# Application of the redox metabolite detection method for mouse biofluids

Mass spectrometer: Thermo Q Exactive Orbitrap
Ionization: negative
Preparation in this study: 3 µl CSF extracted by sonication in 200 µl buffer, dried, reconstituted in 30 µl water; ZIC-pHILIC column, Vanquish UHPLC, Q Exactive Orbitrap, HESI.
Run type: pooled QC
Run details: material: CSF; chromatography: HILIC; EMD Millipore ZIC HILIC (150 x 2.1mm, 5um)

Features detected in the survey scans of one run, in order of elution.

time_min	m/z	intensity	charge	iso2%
19.71	272.922	2.7e4	-	-
19.71	122.033	2.7e4	-	-
19.71	438.867	2.6e4	-	-
19.71	224.083	2.4e4	-	-
19.71	654.786	2.4e4	-	-
19.71	159.067	2.3e4	-	-
19.71	924.679	2.2e4	-	-
19.73	546.826	2.1e5	1	-
19.73	844.729	5.1e4	-	-
19.73	80.012	4.2e4	-	-
19.73	758.760	3.7e4	-	-
19.73	674.783	2.5e4	-	-
19.76	665.782	8.9e4	1	-
19.76	84.009	8.0e4	-	-
19.76	897.710	3.7e4	-	-
19.76	877.715	3.6e4	-	-
19.76	333.899	3.2e4	-	-
19.76	735.753	2.6e4	-	-
19.76	168.013	2.4e4	-	-
19.76	640.783	2.3e4	-	-
19.78	652.793	5.2e4	-	-
19.78	348.388	3.9e4	-	-
19.78	144.976	1.3e5	-	-
19.78	771.750	5.8e4	-	-
19.78	791.745	5.0e4	-	-
19.78	609.791	4.4e4	-	-
19.78	219.969	3.8e4	-	-
19.78	368.385	3.3e4	-	-
19.78	825.734	2.9e4	-	-
19.78	908.712	2.9e4	-	-
19.78	983.678	2.7e4	-	-
19.78	359.893	2.3e4	-	-
19.81	120.973	1.2e5	-	-
19.81	401.873	6.0e4	-	-
19.81	96.989	4.9e4	-	-
19.81	682.772	3.5e4	-	-
19.81	444.850	3.0e4	-	-
19.81	462.850	2.5e4	-	-
19.83	685.780	7.8e4	-	-
19.83	450.843	4.8e4	-	-
19.83	240.951	2.8e4	-	-
19.83	298.047	2.6e4	-	-
19.83	194.083	2.2e4	-	-
19.86	171.140	2.2e5	-	-
19.86	101.061	1.3e5	-	-
19.86	115.040	1.1e5	-	-
19.86	364.875	7.3e4	-	-
19.86	306.923	7.1e4	-	-
19.86	629.788	3.5e4	-	-
19.86	419.868	2.9e4	-	-
19.86	384.877	2.7e4	-	-
19.86	970.690	2.7e4	-	-
19.86	391.868	2.6e4	-	-
19.86	924.679	2.4e4	-	-
19.88	344.879	8.6e4	-	-
19.91	135.031	2.3e5	-	-
19.91	470.839	3.1e4	-	-
19.91	93.019	2.9e4	-	-
19.91	488.830	2.5e4	-	-
19.93	456.943	3.7e4	-	-
19.93	266.930	6.7e4	-	-
19.93	303.904	3.6e4	-	-
19.93	314.902	3.1e4	-	-
19.93	548.820	2.8e4	-	-
19.93	524.834	2.3e4	-	-
19.96	408.859	3.6e4	-	-
19.96	576.810	3.6e4	-	-
19.96	358.884	2.5e4	-	-
19.98	434.846	5.1e4	-	-
19.98	338.887	3.8e4	-	-
19.98	606.785	2.8e4	-	-
20.01	444.852	2.6e4	-	-
20.01	406.884	2.4e4	-	-
20.03	522.810	2.8e4	-	-
20.04	94.984	4.3e4	-	-
20.04	93.020	3.1e4	-	-
20.04	340.912	2.9e4	-	-
20.04	562.803	2.7e4	-	-
20.04	391.871	2.5e4	-	-
20.04	594.798	2.4e4	-	-
20.06	418.870	3.3e4	-	-
20.09	117.056	2.5e4	-	-
20.11	355.881	2.8e4	-	-
20.11	441.848	2.4e4	-	-
20.11	223.135	2.3e4	-	-
20.11	165.998	2.3e4	-	-
20.14	286.924	2.6e4	-	-
20.16	101.061	1.3e5	-	-
20.19	416.844	5.4e4	-	-
20.19	456.837	3.6e4	-	-
20.21	382.868	3.5e4	-	-
20.21	300.918	2.8e4	-	-
20.24	306.986	1.7e5	1	12
20.24	257.982	1.3e5	-	-
20.24	416.948	1.2e5	1	-
20.24	343.968	3.9e4	-	-
20.24	364.992	3.0e4	-	-
20.24	432.922	3.0e4	-	-
20.24	393.982	2.5e4	-	-
20.24	426.939	2.3e4	-	-
20.26	219.969	2.2e4	-	-
20.29	310.879	7.9e4	-	-
20.31	90.972	1.3e5	-	-
20.31	131.072	2.6e4	-	-
20.31	93.019	2.5e4	-	-
20.31	145.124	2.5e4	-	-
20.34	122.033	2.2e4	-	-
20.36	156.944	1.1e5	-	-
20.36	121.041	2.6e4	-	-
20.39	350.872	6.2e4	-	-
20.39	241.218	6.0e4	-	-
20.41	89.025	2.0e5	-	-
20.41	326.853	2.2e4	-	-
20.44	115.077	2.7e5	-	-
20.44	298.048	2.3e4	-	-
20.46	121.030	2.3e5	-	-
20.46	96.978	5.1e4	-	-
20.49	244.907	1.2e5	-	-
20.49	211.135	2.2e4	-	-
20.51	115.040	9.0e4	-	-
20.54	93.019	2.3e4	-	-
20.59	156.953	2.7e4	-	-
20.61	115.077	2.4e5	-	-
20.61	260.881	3.0e4	-	-
20.64	134.048	3.5e4	-	-
20.64	160.950	2.3e4	-	-
20.64	172.918	2.3e4	-	-
20.66	90.972	1.4e5	-	-
20.66	220.888	3.2e4	-	-
20.69	238.890	3.2e4	-	-
20.69	93.019	3.0e4	-	-
20.71	122.033	2.3e4	-	-
20.76	426.939	7.0e4	-	-
20.76	275.014	5.6e4	-	-
